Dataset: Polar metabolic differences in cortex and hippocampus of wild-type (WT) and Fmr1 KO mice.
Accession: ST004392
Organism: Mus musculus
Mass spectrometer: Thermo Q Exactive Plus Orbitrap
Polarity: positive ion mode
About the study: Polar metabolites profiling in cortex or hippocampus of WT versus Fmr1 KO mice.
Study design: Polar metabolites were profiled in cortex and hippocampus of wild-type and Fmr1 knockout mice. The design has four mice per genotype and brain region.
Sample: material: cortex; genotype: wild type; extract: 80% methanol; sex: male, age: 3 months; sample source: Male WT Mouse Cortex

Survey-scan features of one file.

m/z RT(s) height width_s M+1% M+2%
212.084 658 7.5e4 32 - -
279.093 658 5.7e4 17 - -
298.187 659 5.1e5 22 13 -
416.373 659 2.9e5 128 - -
103.087 659 2.1e5 23 - -
245.077 661 6.3e5 17 11 -
249.072 661 4.8e5 17 - -
929.610 661 1.1e5 13 - -
883.523 661 1.0e5 7 - -
127.039 661 1.0e5 22 - -
284.961 661 7.4e4 17 - -
225.016 662 1.1e5 15 - -
522.009 662 5.2e4 12 - -
466.014 664 3.4e5 22 - -
484.976 664 1.3e5 17 - -
243.026 664 1.3e5 20 - -
152.057 665 4.9e5 19 - -
840.801 665 1.6e5 10 - -
883.892 665 1.6e5 26 - -
883.628 665 1.3e5 6 - -
373.322 665 6.0e4 12 - -
266.966 667 2.3e5 35 - -
885.628 667 1.7e5 7 - -
338.030 668 6.1e5 17 - -
883.734 668 2.0e5 29 - -
985.938 668 2.0e5 22 63 -
839.550 668 1.9e5 22 - -
800.429 668 1.6e5 20 - -
887.052 668 1.3e5 36 - -
295.059 668 9.7e4 13 - -
322.993 668 8.8e4 20 - -
800.619 670 1.8e5 16 - -
885.893 670 1.5e5 19 - -
800.572 670 1.3e5 25 - -
930.551 670 1.3e5 16 - -
936.333 670 1.2e5 20 - -
930.942 670 1.1e5 9 217 -
882.257 670 1.1e5 17 - -
362.985 670 8.0e4 15 - -
883.945 671 2.8e5 13 - -
